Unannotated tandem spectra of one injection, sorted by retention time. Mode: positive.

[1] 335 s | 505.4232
over 25%	149.059,505.421
up to 25%	99.047,105.034,109.100,119.088,150.061,193.088,225.155,263.208,279.231,293.104,294.105,337.121,337.144,389.343,435.345,487.428,488.331,502.304,503.230,503.330

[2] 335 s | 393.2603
over 25%	393.260
up to 25%	172.131,193.117,197.184,219.102,223.100,231.136,245.065,253.108,258.185,273.223,279.226,307.176,309.168,322.178,327.169,348.184,377.193,377.223,378.229,391.199,391.235

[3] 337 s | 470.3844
over 25%	147.114,188.129,261.110,451.288,468.343,468.396,470.391
up to 25%	121.101,123.076,130.106,173.108,183.102,209.155,225.119,237.112,244.090,246.174,277.209,293.177,322.117,451.312,468.246

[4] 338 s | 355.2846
over 25%	79.058,95.085,97.071,102.037,121.099,163.058,170.854,191.131,208.132,239.114,239.136,263.230,265.236,281.256,321.236,337.235,337.279,339.211,339.257,353.202,353.245
up to 25%	101.016

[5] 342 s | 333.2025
over 25%	333.199
up to 25%	95.084,97.063,149.065,150.062,163.074,175.092,187.013,195.061,219.138,231.077,233.163,247.100,268.167,271.210,279.212,304.218,315.169,317.218,330.206,331.182,331.203

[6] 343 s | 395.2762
over 25%	395.277
up to 25%	93.067,97.062,107.084,125.104,158.076,171.092,183.108,192.142,195.130,223.169,225.045,225.114,228.157,244.106,296.238,303.227,343.137,345.180,373.131,375.278,393.287

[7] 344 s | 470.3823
over 25%	470.380
up to 25%	109.102,115.080,125.090,155.107,163.120,165.127,171.116,172.134,176.102,182.120,188.095,188.129,247.249,277.141,293.191,300.278,334.056,338.272,356.283,468.323,468.353

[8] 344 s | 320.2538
over 25%	320.256
up to 25%	100.020,149.015,163.117,174.146,187.113,255.122,256.123,260.235,273.165,274.162,274.225,279.230,284.203,292.211,301.224,302.201,303.187,304.291,305.251,316.119,318.203

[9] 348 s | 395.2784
over 25%	395.279
up to 25%	85.091,109.075,111.068,121.101,141.089,157.101,158.025,176.100,226.250,257.043,263.224,279.213,303.230,303.251,304.243,339.249,372.085,378.246,380.287,393.210,393.280

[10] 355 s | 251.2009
over 25%	93.069,95.087,99.068,125.096,135.121,139.156,141.091,142.102,147.104,150.142,153.124,165.137,167.108,167.142,175.144,179.137,205.186,216.172,217.198,233.172,233.194,235.197

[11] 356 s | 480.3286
over 25%	480.331
up to 25%	172.134,189.116,193.123,212.096,222.147,239.143,290.216,291.190,292.225,293.206,308.181,308.223,309.229,310.239,311.239,356.229,364.250,382.257,462.321,477.282,478.322

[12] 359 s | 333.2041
over 25%	149.063,333.199
up to 25%	117.074,149.044,150.060,151.102,163.081,170.117,201.131,217.122,227.197,233.045,247.134,251.227,259.095,270.224,271.225,274.224,278.220,300.745,301.141,331.192

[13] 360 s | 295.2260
over 25%	277.213,293.210,295.223
up to 25%	95.084,99.058,99.082,119.085,121.105,133.103,135.116,163.111,175.152,179.147,185.120,189.105,231.212,233.216,259.206,277.163,278.196,278.227,279.234

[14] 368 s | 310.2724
over 25%	293.209,310.270
up to 25%	103.043,109.092,113.064,121.064,137.117,157.135,167.119,190.140,191.188,193.115,195.152,205.122,259.205,275.200,277.221,279.228,281.287,291.195,291.262,292.220

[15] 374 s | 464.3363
over 25%	93.068,109.103,113.054,125.098,163.154,165.079,171.116,172.132,189.112,191.146,223.106,223.133,224.139,275.199,276.204,292.227,293.206,428.322,431.307,449.300,461.347,462.324

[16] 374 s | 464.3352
over 25%	464.336
up to 25%	95.081,97.099,161.094,161.117,172.135,173.125,175.109,218.151,223.130,257.180,263.238,275.196,276.188,293.208,294.204,295.212,302.263,431.302,449.316,449.349,462.300

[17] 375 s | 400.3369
over 25%	400.337
up to 25%	84.047,85.026,86.037,98.020,123.050,161.085,163.069,164.056,181.137,185.158,197.167,211.130,235.145,237.181,239.242,252.217,320.251,341.268,380.306,382.342,398.298

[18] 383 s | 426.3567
over 25%	426.356
up to 25%	85.027,95.084,96.090,111.120,119.080,148.071,155.139,163.138,166.087,190.088,193.079,221.102,228.165,248.237,324.319,367.155,368.285,371.211,393.294,410.317,423.395

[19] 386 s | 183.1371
over 25%	165.092,183.135
up to 25%	94.077,147.080,165.126,166.087,167.083,170.044

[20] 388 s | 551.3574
over 25%	551.354
up to 25%	83.080,117.093,130.053,133.085,167.145,177.116,207.138,251.213,252.153,279.250,283.173,290.215,294.182,313.227,371.194,465.233,516.373,533.384,549.290,549.331,549.461

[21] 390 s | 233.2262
over 25%	95.085,96.084,165.170,217.100,231.068
up to 25%	85.099,149.126,165.093,177.164,191.090

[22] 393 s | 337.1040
over 25%	337.099
up to 25%	95.087,97.077,103.037,109.105,112.093,117.047,137.097,149.019,156.141,163.071,167.173,169.130,177.117,211.043,233.187,245.215,255.130,263.233,277.216,301.221,332.202

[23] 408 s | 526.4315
over 25%	133.085,177.109,509.401,526.438
up to 25%	89.064,134.094,149.048,150.064,209.116,221.138,227.101,227.126,229.119,245.136,265.168,293.241,327.204,465.388,510.410,523.370,524.297,524.371

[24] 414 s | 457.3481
over 25%	455.349,457.350
up to 25%	143.064,174.111,187.150,207.151,207.176,229.150,233.150,243.168,247.172,249.145,312.288,358.303,359.300,437.308,437.341,438.352,439.327,454.341,454.387,455.277

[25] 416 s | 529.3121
over 25%	529.312
up to 25%	91.057,134.081,162.109,181.078,211.130,213.086,213.131,218.121,221.139,247.212,252.244,261.231,279.219,300.168,308.727,311.194,366.232,509.378,512.292,527.371,527.436

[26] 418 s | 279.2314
over 25%	95.070,95.088,123.121,124.125,136.123,145.105,147.116,156.144,163.145,165.126,173.128,177.158,189.117,189.156,197.154,198.178,207.176,243.202,243.219,261.229,263.243,277.199

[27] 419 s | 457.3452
over 25%	211.206,457.347
up to 25%	95.088,98.099,109.101,142.090,175.083,185.122,187.099,193.201,212.203,226.179,229.211,247.227,248.226,438.335,439.306,440.386,454.330,455.291,455.310,455.385

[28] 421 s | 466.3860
over 25%	177.108,182.118,184.138,277.201,279.216,283.170,293.217,466.385
up to 25%	107.042,123.079,133.092,151.059,155.085,156.121,173.102,177.067,178.112,195.130,247.122,295.247,323.208,464.277

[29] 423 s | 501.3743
over 25%	501.372
up to 25%	143.108,163.083,189.101,207.131,210.140,241.104,265.249,271.233,273.204,279.260,293.255,307.193,311.202,318.220,335.168,340.286,355.298,358.276,462.389,481.355,499.322

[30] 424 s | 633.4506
over 25%	633.458
up to 25%	170.115,183.102,195.107,261.110,283.235,319.222,333.200,335.240,337.104,338.097,338.123,339.204,339.252,352.195,415.259,617.439,618.460,619.467,630.234,631.393,631.480

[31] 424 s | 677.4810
over 25%	365.135,677.480
up to 25%	195.106,221.095,251.196,279.231,309.200,313.256,331.284,337.095,338.109,366.135,391.286,394.227,396.165,508.400,661.359,674.441,674.523,675.397,675.449,675.476

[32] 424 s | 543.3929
over 25%	172.130,184.142,189.116,227.134,228.130,245.140,270.073,270.196,279.227,487.347,508.414,524.414,525.377,526.389,527.380,543.397
up to 25%	170.114,243.250,286.173,327.213,337.274,541.402

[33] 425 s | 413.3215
over 25%	413.320
up to 25%	95.089,119.082,130.021,130.053,148.055,149.131,175.147,227.132,251.167,253.173,256.201,265.254,268.157,268.272,271.194,289.057,293.212,394.282,395.319,396.276,411.346

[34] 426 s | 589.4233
over 25%	589.425
up to 25%	91.055,95.092,97.105,141.072,173.114,256.266,257.262,277.217,279.233,295.223,296.236,317.165,335.238,337.105,417.273,425.338,543.419,586.471,587.299,587.335,587.373

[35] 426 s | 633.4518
over 25%	633.456
up to 25%	93.071,100.074,137.073,155.108,160.116,183.104,185.091,211.137,219.140,253.143,310.195,336.225,337.101,353.271,377.258,382.338,411.358,412.396,618.446,630.434,631.441

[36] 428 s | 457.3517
over 25%	457.349
up to 25%	110.061,137.096,142.125,155.103,160.135,168.144,169.097,177.072,181.165,213.084,220.203,236.161,293.216,300.250,420.341,437.372,438.350,441.350,454.386,455.331,455.400

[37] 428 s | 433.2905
over 25%	415.317,431.281,433.294
up to 25%	93.069,97.103,109.103,133.061,133.084,145.090,153.049,177.096,183.109,221.076,225.076,239.143,317.205,357.224,361.316,413.336,414.315,416.318,417.329

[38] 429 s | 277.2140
over 25%	277.213
up to 25%	91.049,95.087,109.105,121.092,133.102,134.103,137.140,151.102,151.147,153.996,165.127,175.151,177.125,178.132,193.160,195.132,203.137,241.188,255.128,274.865,275.220

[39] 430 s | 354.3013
over 25%	90.057,91.051,95.085,99.063,100.078,168.143,195.071,225.073,228.057,251.209,254.206,257.095,266.255,269.109,293.198,313.144,321.314,325.197,329.154,352.187,352.254,352.289

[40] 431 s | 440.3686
over 25%	130.122,422.360,423.366,440.368
up to 25%	95.089,110.106,125.100,130.053,137.102,142.129,148.061,158.119,170.113,247.207,279.213,297.237,403.293,421.329,424.371,438.280

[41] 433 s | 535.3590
over 25%	207.135,298.136,535.354
up to 25%	124.051,165.096,191.091,205.140,207.099,208.138,249.145,251.130,252.123,253.061,253.104,266.151,267.131,267.161,299.074,409.241,532.396,533.339,533.406

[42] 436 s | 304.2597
over 25%	304.259
up to 25%	105.040,148.055,173.083,177.099,221.184,227.049,251.079,263.051,271.084,301.326,302.214

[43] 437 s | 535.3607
over 25%	207.096,207.135,267.160,298.133,533.351,535.360
up to 25%	138.132,208.135,227.123,238.156,250.130,251.119,251.140,252.133,253.109,281.122,291.194,410.265,519.323,532.347,532.396,533.295

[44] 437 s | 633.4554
over 25%	633.451
up to 25%	167.155,223.099,227.164,250.203,251.119,253.158,273.185,275.210,276.156,277.110,313.262,324.174,335.224,337.110,343.224,379.293,517.374,613.399,615.434,631.373,631.415

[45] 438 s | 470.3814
over 25%	298.274,299.275
up to 25%	125.100,138.129,188.129,189.074,189.115,227.128,279.232,280.259,285.247,295.221,302.210,315.140,339.265,339.291,340.292,453.306,455.338,468.296,468.366,468.424

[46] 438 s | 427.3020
over 25%	427.298
up to 25%	115.041,123.109,130.120,141.015,159.104,189.060,189.082,190.072,235.206,238.247,239.229,250.157,272.243,290.193,302.220,313.275,314.192,317.190,337.279,393.328,407.271

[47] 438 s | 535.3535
over 25%	133.080,165.089,181.135,207.097,207.134,251.125,263.224,267.160,298.135,307.153,497.322,518.364,533.324,533.382,533.469,535.349
up to 25%	240.274,250.066,253.186,266.144,298.100,532.380

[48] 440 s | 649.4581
over 25%	195.096,207.094,221.116,234.124,235.128,251.123,281.136,319.222,321.238,337.105,351.216,352.216,379.285,646.441,647.444,649.457
up to 25%	249.109,249.142,252.126,320.228,334.224,338.100

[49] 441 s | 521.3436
over 25%	521.346
up to 25%	97.063,97.103,133.102,136.088,151.028,161.069,162.101,163.088,207.091,221.116,237.137,267.124,285.285,352.274,357.169,395.259,457.279,509.848,519.267,519.311,519.387

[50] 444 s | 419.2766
over 25%	275.197
up to 25%	133.102,141.088,143.070,167.068,269.229,276.202,316.230,402.316,417.268,417.313,419.273

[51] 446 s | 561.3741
over 25%	207.135,249.143,267.154,335.222,561.372
up to 25%	115.036,201.168,207.092,223.130,250.157,251.123,268.157,279.211,298.134,335.182,501.350,502.360,519.360,558.345,559.328,559.365,559.404

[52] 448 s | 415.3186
over 25%	93.073,111.120,164.140,175.082,185.126,187.109,191.106,231.167,249.178,279.225,285.134,287.198,289.169,289.202,301.205,353.312,380.322,381.321,397.306,398.306,399.327,413.310

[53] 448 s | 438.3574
over 25%	95.085,160.997,306.248,324.238,419.323,420.354,436.316,436.337,438.352
up to 25%	81.069,126.085,133.106,169.128,208.171,213.147,277.210,279.234,320.263,325.254,401.278,421.347,422.373

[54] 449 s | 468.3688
over 25%	154.120,188.127,293.202,468.367
up to 25%	93.074,97.063,113.057,151.121,153.083,159.095,171.100,173.114,189.108,189.132,257.225,277.212,280.215,298.275,311.226,337.275,451.322,466.284

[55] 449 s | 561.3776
over 25%	207.140,249.146,251.130,267.154,561.376
up to 25%	121.069,174.117,207.092,208.142,227.129,249.107,250.149,265.142,266.151,277.213,280.177,295.190,501.358,554.419,558.347,559.334,559.388

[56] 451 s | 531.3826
over 25%	155.106,229.150,251.213,275.106,275.150,313.232,313.269,314.284,511.363,514.392,528.341,528.477,529.326,531.386
up to 25%	125.059,137.096,162.966,233.107,429.375,513.350,513.379,528.378

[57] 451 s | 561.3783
over 25%	117.068,137.092,166.051,207.085,207.137,249.138,251.115,252.235,261.188,263.250,265.142,266.154,267.161,268.156,277.193,311.217,317.202,372.319,546.438,558.392,559.355,559.433

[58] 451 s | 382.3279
over 25%	93.067,99.032,118.085,336.331,338.325,356.238,380.303
up to 25%	123.117,125.091,201.089,213.081,226.248,228.238,231.168,239.176,269.210,271.250,294.197,306.239,322.267,365.226,365.376

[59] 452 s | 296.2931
over 25%	296.293
up to 25%	95.048,99.082,109.057,109.081,109.103,113.089,118.074,123.109,125.099,155.108,161.107,169.108,183.143,189.117,241.201,259.206,275.269,277.163,277.210,279.224,280.233

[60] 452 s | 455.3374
over 25%	139.114,173.124,227.111,239.233,241.123,436.356,437.381,455.338
up to 25%	99.116,146.051,147.101,175.105,217.058,238.200,311.260,313.269,329.202,421.334,435.363,437.326,453.334,453.368

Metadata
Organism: Homo sapiens
MS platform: maXis
Run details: extract: 80% methanol; treatment: decomposition of donor body outdoors; method: reverse phase C18, positive ESI, maXis II; material: skin swab; clinical group: deceased
Title: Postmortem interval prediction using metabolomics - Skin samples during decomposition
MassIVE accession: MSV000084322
